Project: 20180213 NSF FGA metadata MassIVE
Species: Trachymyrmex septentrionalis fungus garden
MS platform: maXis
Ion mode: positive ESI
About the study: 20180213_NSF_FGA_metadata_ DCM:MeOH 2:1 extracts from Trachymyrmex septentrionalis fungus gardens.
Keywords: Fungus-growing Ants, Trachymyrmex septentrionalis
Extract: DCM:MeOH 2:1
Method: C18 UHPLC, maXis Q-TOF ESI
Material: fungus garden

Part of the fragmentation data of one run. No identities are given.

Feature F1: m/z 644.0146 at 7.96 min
[642.4347, 40]
[641.9288, 52]
[641.4269, 100]
[533.3136, 6]
[506.0315, 5]
[485.1890, 7]
[480.4117, 10]
[453.1648, 9]
[436.3195, 4]
[394.2009, 6]
[392.3013, 8]
[391.3467, 13]
[390.3169, 10]
[382.9565, 5]
[365.0873, 5]
[363.2500, 6]
[359.1517, 9]
[333.9623, 7]
[322.1129, 11]
[321.1354, 11]
[270.1534, 7]
[262.1316, 8]
[224.0788, 6]
[186.0746, 12]
[183.0592, 17]
[121.0122, 12]

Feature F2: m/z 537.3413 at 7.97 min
[537.3441, 100]
[477.3259, 13]
[425.2067, 26]
[296.1552, 15]
[293.1754, 15]
[284.1895, 12]
[278.1341, 26]
[278.1065, 15]
[272.1534, 15]
[254.2012, 11]
[254.1302, 25]
[254.1037, 14]
[236.1255, 71]
[232.1498, 13]
[230.8378, 12]
[229.0733, 14]
[224.1323, 11]
[219.1019, 11]
[213.0702, 22]
[208.1429, 16]
[193.0515, 12]
[191.1205, 17]
[190.1564, 18]
[190.1234, 11]
[181.1248, 12]
[166.0588, 12]
[139.0738, 13]
[126.0521, 11]

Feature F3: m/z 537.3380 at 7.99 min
[537.3417, 75]
[535.3089, 31]
[426.2545, 14]
[425.2182, 20]
[402.8068, 14]
[373.1497, 13]
[367.2684, 18]
[366.2747, 22]
[324.2542, 15]
[296.1492, 27]
[293.1640, 12]
[278.1341, 16]
[254.1354, 74]
[250.1431, 19]
[238.1155, 13]
[237.1238, 15]
[237.1000, 13]
[236.1292, 100]
[236.0876, 15]
[211.0524, 15]
[209.1151, 20]
[207.1059, 13]
[194.1246, 14]
[175.0449, 12]
[166.0483, 17]
[151.0572, 13]
[149.1414, 18]
[121.0600, 13]

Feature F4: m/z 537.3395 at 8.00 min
[537.3461, 100]
[535.3101, 21]
[483.2855, 8]
[475.4880, 9]
[449.2044, 7]
[424.1952, 7]
[423.2420, 10]
[423.1983, 10]
[421.2333, 10]
[398.2604, 7]
[363.7758, 8]
[309.0401, 9]
[307.1145, 7]
[271.9224, 9]
[254.1315, 20]
[236.1246, 28]
[233.0725, 7]
[214.0762, 13]
[213.0820, 24]
[211.0570, 9]
[197.1108, 11]
[193.0432, 7]
[191.1003, 10]
[185.0826, 11]
[149.0619, 8]
[147.0836, 8]
[140.9020, 8]
[95.0862, 13]

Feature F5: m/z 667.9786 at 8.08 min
[666.4401, 15]
[665.4283, 21]
[652.4665, 57]
[650.4538, 14]
[634.4664, 19]
[623.0221, 22]
[622.0276, 100]
[593.4240, 14]
[563.4009, 16]
[560.7432, 15]
[558.0104, 14]
[525.4835, 20]
[524.4769, 35]
[523.4667, 78]
[505.3315, 18]
[449.2960, 15]
[445.2680, 14]
[445.1747, 13]
[409.2936, 15]
[398.3377, 21]
[391.2926, 24]
[390.2675, 13]
[389.2194, 17]
[369.3051, 18]
[155.0190, 14]
[151.0388, 14]
[142.0229, 24]
[123.1125, 19]

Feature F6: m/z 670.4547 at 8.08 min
[670.4540, 100]
[668.4791, 2]
[653.4661, 2]
[652.4918, 3]
[651.4620, 2]
[637.4955, 2]
[634.4633, 3]
[626.9663, 2]
[623.0350, 6]
[622.0345, 10]
[563.3746, 3]
[447.2939, 3]
[445.2836, 2]
[389.2528, 4]
[377.2127, 2]
[368.1854, 3]
[347.1912, 2]
[331.2049, 4]
[309.1467, 2]
[293.2146, 2]
[289.1334, 2]
[233.1763, 3]
[211.1365, 2]
[142.0266, 2]
[123.1152, 3]
[117.0899, 7]
[117.0707, 3]
[115.1206, 3]

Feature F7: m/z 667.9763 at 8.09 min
[666.4220, 21]
[665.3588, 17]
[652.4691, 18]
[651.4590, 23]
[623.0379, 26]
[622.0325, 100]
[528.2266, 30]
[524.4744, 55]
[523.4880, 21]
[487.3250, 22]
[448.2939, 17]
[447.2930, 41]
[389.3065, 17]
[389.2499, 30]
[371.2619, 23]
[352.3100, 32]
[331.2069, 22]
[321.2215, 19]
[313.1954, 38]
[281.1415, 18]
[273.2048, 18]
[254.2522, 19]
[233.1687, 29]
[231.1709, 17]
[212.1679, 18]
[173.0777, 25]
[117.0873, 22]
[115.0728, 19]

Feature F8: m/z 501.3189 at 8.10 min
[501.3185, 100]
[499.4475, 1]
[499.3819, 1]
[485.3866, 1]
[468.5446, 1]
[453.4140, 1]
[435.8377, 1]
[430.9249, 1]
[416.1826, 1]
[391.2527, 1]
[311.1610, 1]
[302.9163, 1]
[285.0314, 1]
[281.1571, 1]
[279.1218, 7]
[277.1158, 2]
[276.1172, 1]
[246.9290, 1]
[205.1212, 1]
[197.1085, 1]
[182.8885, 1]
[179.1426, 1]
[174.0983, 1]
[163.1069, 2]
[153.0109, 1]
[149.0580, 1]
[147.0934, 2]
[107.0463, 10]

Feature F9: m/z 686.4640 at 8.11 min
[549.4848, 100]
[549.4161, 11]
[549.0523, 17]
[501.2512, 8]
[496.3588, 9]
[465.4002, 8]
[452.3260, 8]
[446.1878, 13]
[445.1814, 43]
[378.2364, 11]
[364.2397, 8]
[354.2252, 8]
[337.1916, 8]
[335.1842, 12]
[297.1249, 8]
[280.1210, 13]
[279.1218, 66]
[279.0602, 8]
[276.1758, 9]
[247.2405, 11]
[219.1733, 21]
[206.1266, 11]
[193.0810, 8]
[187.1146, 10]
[149.0638, 15]
[111.1172, 13]
[107.0845, 10]
[107.0511, 21]

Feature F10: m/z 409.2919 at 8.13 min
[373.9138, 15]
[302.7957, 24]
[298.1620, 23]
[297.1672, 100]
[294.8589, 7]
[185.0371, 95]
[161.1306, 30]
[123.0777, 17]

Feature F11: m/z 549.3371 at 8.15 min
[549.3364, 100]
[547.2019, 10]
[522.4063, 9]
[515.5031, 12]
[490.3195, 9]
[489.3091, 21]
[455.9872, 8]
[437.2116, 56]
[379.2051, 22]
[378.1965, 9]
[377.1980, 20]
[327.1093, 11]
[325.0862, 15]
[292.1678, 11]
[267.0810, 12]
[265.0644, 22]
[238.1109, 10]
[201.0735, 19]
[185.0832, 17]
[183.0635, 29]
[167.0680, 15]
[165.0519, 21]
[164.9151, 10]
[155.0690, 9]
[137.0574, 9]
[121.0640, 12]
[109.0645, 8]
[99.1054, 11]

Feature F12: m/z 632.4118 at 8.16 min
[632.4105, 100]
[630.4030, 22]
[630.3757, 26]
[574.4070, 11]
[573.3948, 18]
[572.3898, 43]
[570.3845, 10]
[520.2829, 24]
[516.3390, 14]
[476.4137, 9]
[461.2716, 15]
[460.2624, 18]
[428.2952, 11]
[375.1731, 11]
[342.1288, 9]
[341.2059, 10]
[308.1458, 26]
[290.1961, 10]
[280.1312, 9]
[246.1562, 11]
[246.1034, 10]
[227.1967, 10]
[210.0833, 10]
[209.0901, 9]
[191.0704, 9]
[173.0776, 9]
[169.0589, 15]
[121.0610, 11]

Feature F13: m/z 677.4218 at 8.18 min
[677.4243, 100]
[674.7718, 5]
[674.4246, 11]
[619.4058, 8]
[618.3940, 9]
[617.4094, 27]
[557.3840, 9]
[535.5276, 5]
[535.4609, 6]
[505.2868, 10]
[406.1695, 5]
[356.2852, 5]
[334.1224, 5]
[333.1241, 6]
[311.1315, 7]
[294.1433, 5]
[293.1475, 7]
[283.0092, 5]
[282.2816, 6]
[275.1293, 5]
[265.1485, 19]
[247.1288, 7]
[237.1254, 6]
[200.0919, 6]
[178.1196, 5]
[167.9920, 5]
[121.0293, 5]
[107.0869, 7]

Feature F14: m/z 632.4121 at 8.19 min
[632.4086, 100]
[630.3919, 11]
[573.4066, 11]
[572.3948, 25]
[570.3774, 7]
[521.2782, 7]
[520.2843, 8]
[518.2888, 8]
[483.3502, 5]
[460.2667, 13]
[404.2157, 5]
[388.0885, 5]
[308.1460, 9]
[293.1710, 27]
[288.1191, 5]
[266.1371, 20]
[263.1431, 6]
[262.1428, 9]
[244.1285, 5]
[216.1329, 6]
[211.0925, 15]
[209.0809, 6]
[202.1271, 5]
[189.0481, 5]
[151.0810, 6]
[140.0681, 5]
[137.1323, 7]
[123.1037, 5]

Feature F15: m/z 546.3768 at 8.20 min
[546.3800, 100]
[544.3646, 22]
[543.4326, 22]
[504.2930, 6]
[493.9958, 8]
[490.3134, 12]
[489.3174, 6]
[437.2160, 7]
[435.2101, 5]
[434.2437, 52]
[432.2356, 11]
[377.2005, 10]
[362.2018, 6]
[321.2036, 5]
[314.1706, 6]
[312.1943, 5]
[293.1747, 5]
[245.0984, 5]
[219.8866, 6]
[199.0982, 6]
[190.1201, 5]
[183.0622, 11]
[169.0992, 5]
[168.0683, 6]
[153.0402, 5]
[149.0688, 5]
[137.0584, 6]
[121.1060, 6]

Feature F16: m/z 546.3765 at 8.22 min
[546.3736, 100]
[544.4237, 7]
[544.3618, 34]
[543.4219, 25]
[493.9983, 7]
[489.3385, 9]
[489.3089, 8]
[473.1452, 6]
[437.2524, 9]
[434.2491, 16]
[432.2287, 16]
[376.2403, 7]
[296.9535, 7]
[279.2022, 9]
[268.2990, 7]
[267.2170, 7]
[249.1838, 6]
[234.1453, 8]
[220.0661, 8]
[209.0755, 12]
[191.1808, 7]
[188.0119, 7]
[183.0635, 41]
[165.0574, 9]
[163.0818, 7]
[151.1137, 6]
[147.0407, 10]
[137.0579, 16]

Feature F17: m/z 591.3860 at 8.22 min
[591.3821, 100]
[576.9965, 8]
[574.4617, 7]
[545.4846, 8]
[532.3681, 17]
[531.3651, 20]
[479.2666, 22]
[466.3320, 6]
[463.2923, 7]
[419.2660, 12]
[419.2307, 8]
[367.1257, 9]
[333.1849, 8]
[330.2547, 10]
[311.2920, 8]
[306.0848, 11]
[305.1663, 7]
[273.1627, 11]
[268.0833, 9]
[267.1248, 9]
[250.1136, 7]
[249.1007, 8]
[246.1134, 10]
[227.0125, 7]
[205.1045, 8]
[203.1011, 13]
[177.1251, 7]
[175.1151, 8]

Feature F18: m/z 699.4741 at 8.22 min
[699.4772, 100]
[696.5457, 6]
[621.4347, 5]
[601.5303, 6]
[598.4997, 6]
[549.3329, 5]
[546.3746, 17]
[525.4698, 5]
[506.3421, 5]
[503.3196, 6]
[441.2545, 5]
[407.2205, 5]
[331.2489, 6]
[306.1785, 5]
[278.9095, 6]
[270.1447, 9]
[243.1352, 5]
[235.0919, 8]
[217.1073, 9]
[214.1631, 7]
[212.0471, 6]
[201.1199, 6]
[195.0007, 5]
[175.1320, 10]
[161.1280, 7]
[157.0143, 5]
[117.0870, 7]
[115.0768, 6]

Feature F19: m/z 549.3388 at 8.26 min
[549.3344, 100]
[547.3830, 36]
[546.3701, 34]
[494.0147, 12]
[491.3346, 13]
[490.3240, 14]
[489.3156, 27]
[437.2081, 28]
[434.2470, 15]
[378.2033, 13]
[377.1864, 35]
[376.1853, 39]
[325.1006, 11]
[317.1736, 22]
[311.2504, 12]
[309.1596, 11]
[244.1217, 13]
[194.1255, 11]
[185.0800, 12]
[184.0663, 11]
[183.0628, 57]
[166.0574, 15]
[165.0555, 39]
[151.1450, 12]
[138.0602, 11]
[137.0583, 39]
[136.9192, 12]
[95.0772, 13]

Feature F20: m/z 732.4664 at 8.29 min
[732.4636, 100]
[730.5023, 6]
[673.4383, 9]
[672.4792, 9]
[672.4401, 11]
[671.4505, 11]
[619.3748, 6]
[590.5185, 8]
[589.5149, 25]
[569.2704, 5]
[560.3238, 7]
[558.2701, 6]
[478.3332, 8]
[463.3059, 7]
[434.3118, 5]
[419.7515, 7]
[327.1429, 5]
[325.1852, 8]
[324.1798, 6]
[307.1634, 6]
[306.1685, 31]
[289.1789, 6]
[286.1374, 6]
[282.2724, 7]
[260.1682, 7]
[249.1116, 5]
[217.0484, 5]
[191.1382, 6]

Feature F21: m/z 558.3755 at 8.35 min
[558.3715, 100]
[516.1675, 5]
[500.3688, 14]
[448.2681, 12]
[447.2409, 4]
[446.2480, 19]
[446.1241, 5]
[388.2530, 12]
[386.2337, 5]
[336.1580, 4]
[334.1260, 18]
[316.1060, 10]
[291.1473, 5]
[276.1162, 5]
[272.1218, 5]
[236.1288, 8]
[235.1076, 4]
[234.1057, 5]
[230.1150, 4]
[218.1190, 5]
[217.0779, 5]
[216.1125, 4]
[208.1245, 4]
[197.0835, 8]
[192.1069, 5]
[181.1221, 5]
[177.0888, 7]
[170.0869, 4]

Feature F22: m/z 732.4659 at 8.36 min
[732.4623, 100]
[729.9839, 6]
[729.5460, 8]
[728.5184, 9]
[673.4395, 7]
[672.4498, 43]
[671.4224, 5]
[612.4133, 10]
[599.4983, 6]
[591.5370, 10]
[590.5150, 7]
[589.5093, 13]
[581.5844, 5]
[560.3486, 5]
[560.3099, 12]
[500.2957, 10]
[358.2174, 7]
[348.1816, 6]
[345.2137, 6]
[330.1637, 5]
[324.1815, 14]
[306.1952, 6]
[306.1677, 11]
[288.1631, 7]
[272.2009, 5]
[260.1678, 5]
[213.0757, 6]
[184.0676, 8]

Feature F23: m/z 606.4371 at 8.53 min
[606.4384, 100]
[494.3302, 18]
[435.2829, 29]
[434.2886, 46]
[382.1877, 36]
[364.1740, 33]
[337.1791, 47]
[336.1786, 91]
[336.1254, 16]
[323.1702, 17]
[322.1648, 86]
[304.1488, 24]
[303.1674, 15]
[301.0907, 17]
[295.2041, 23]
[294.1735, 15]
[280.1733, 17]
[277.1754, 24]
[276.2140, 14]
[276.1581, 91]
[259.1489, 15]
[258.1455, 70]
[235.1320, 81]
[234.1536, 19]
[217.1210, 73]
[207.1004, 17]
[189.1264, 46]
[173.1333, 15]

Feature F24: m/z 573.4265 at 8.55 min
[573.4307, 76]
[465.2655, 9]
[462.2859, 11]
[461.2980, 14]
[451.8880, 11]
[413.2470, 9]
[401.2423, 10]
[359.2185, 12]
[337.2365, 25]
[332.2374, 15]
[332.1559, 9]
[331.2329, 43]
[293.1355, 16]
[247.1025, 31]
[243.8879, 10]
[238.1429, 10]
[237.1418, 12]
[223.0489, 19]
[222.0875, 12]
[220.0899, 16]
[219.1037, 22]
[211.0312, 11]
[193.0487, 14]
[181.0909, 10]
[178.0987, 30]
[177.0873, 100]
[163.1183, 10]
[143.0815, 9]

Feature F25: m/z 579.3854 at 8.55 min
[577.3765, 100]
[577.0668, 19]
[523.3314, 21]
[521.2980, 20]
[519.5234, 24]
[517.3513, 19]
[496.3079, 19]
[490.0814, 19]
[467.2671, 33]
[457.9166, 26]
[414.2652, 26]
[413.2646, 41]
[411.2066, 18]
[407.0345, 20]
[405.3585, 18]
[394.1831, 22]
[391.1671, 16]
[332.0695, 22]
[312.9948, 20]
[311.1285, 25]
[310.3030, 20]
[301.1377, 26]
[267.0018, 19]
[266.1362, 26]
[240.1183, 15]
[213.0658, 39]
[211.0655, 26]
[171.1155, 14]

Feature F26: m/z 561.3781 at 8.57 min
[561.3757, 100]
[559.5202, 7]
[536.3563, 10]
[503.3334, 9]
[501.3375, 9]
[476.2831, 6]
[449.2499, 29]
[449.1549, 10]
[424.9517, 8]
[409.8529, 5]
[317.2019, 8]
[255.1197, 6]
[252.1556, 9]
[244.1680, 10]
[241.0679, 9]
[237.1792, 7]
[237.1126, 43]
[236.1246, 6]
[205.1701, 6]
[197.0799, 7]
[191.1531, 10]
[173.0714, 17]
[169.0825, 8]
[169.0437, 7]
[151.0774, 8]
[133.0950, 9]
[133.0635, 9]
[122.0644, 7]

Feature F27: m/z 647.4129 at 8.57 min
[647.4111, 100]
[645.4954, 65]
[645.4505, 23]
[644.3997, 14]
[587.3769, 23]
[538.3404, 25]
[535.2935, 23]
[475.2690, 12]
[465.3171, 10]
[438.2955, 18]
[436.2095, 14]
[405.2111, 16]
[403.1133, 12]
[345.1295, 11]
[343.1967, 13]
[336.2139, 20]
[313.2753, 10]
[306.1411, 10]
[302.1005, 11]
[281.1393, 24]
[264.1330, 11]
[263.1215, 18]
[257.1165, 12]
[236.1479, 11]
[235.1301, 17]
[223.1450, 13]
[189.1012, 11]
[184.1384, 13]

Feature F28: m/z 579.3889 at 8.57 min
[579.3854, 100]
[577.4255, 6]
[577.3665, 16]
[577.3249, 7]
[577.2118, 5]
[549.4842, 6]
[520.9708, 9]
[503.2154, 8]
[467.2558, 18]
[466.2459, 7]
[465.2522, 8]
[465.2169, 6]
[430.2977, 7]
[389.2272, 8]
[377.2633, 9]
[347.1763, 4]
[325.2507, 6]
[294.1326, 9]
[277.1531, 5]
[274.1285, 8]
[255.1230, 9]
[229.1521, 6]
[224.2108, 7]
[222.1160, 7]
[208.1452, 7]
[197.0787, 4]
[196.0985, 8]
[171.1192, 8]

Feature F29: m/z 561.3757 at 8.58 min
[561.3771, 100]
[559.3414, 10]
[558.4393, 35]
[517.3300, 15]
[500.3643, 9]
[491.3401, 12]
[449.2374, 15]
[448.2625, 20]
[446.2500, 14]
[404.2785, 8]
[390.2228, 8]
[372.9721, 8]
[358.2709, 8]
[340.2990, 16]
[336.1241, 9]
[325.0021, 14]
[320.2501, 8]
[305.1310, 12]
[254.2660, 12]
[251.0409, 21]
[237.1108, 48]
[229.1623, 11]
[225.1160, 12]
[216.1748, 12]
[195.7676, 10]
[195.0612, 11]
[181.1220, 22]
[174.0823, 10]

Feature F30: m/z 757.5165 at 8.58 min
[757.5116, 100]
[755.5519, 7]
[755.4865, 9]
[754.5320, 6]
[754.3422, 5]
[717.1443, 5]
[696.5028, 6]
[622.4133, 5]
[576.4860, 6]
[563.0119, 6]
[553.4331, 5]
[515.3184, 6]
[476.3542, 7]
[446.0389, 5]
[389.2520, 7]
[368.2680, 5]
[362.1685, 6]
[352.1657, 5]
[339.1800, 5]
[313.1864, 6]
[274.2228, 6]
[248.1648, 6]
[247.1018, 5]
[197.0807, 6]
[190.9002, 7]
[165.0517, 5]
[161.1298, 6]
[136.0574, 8]
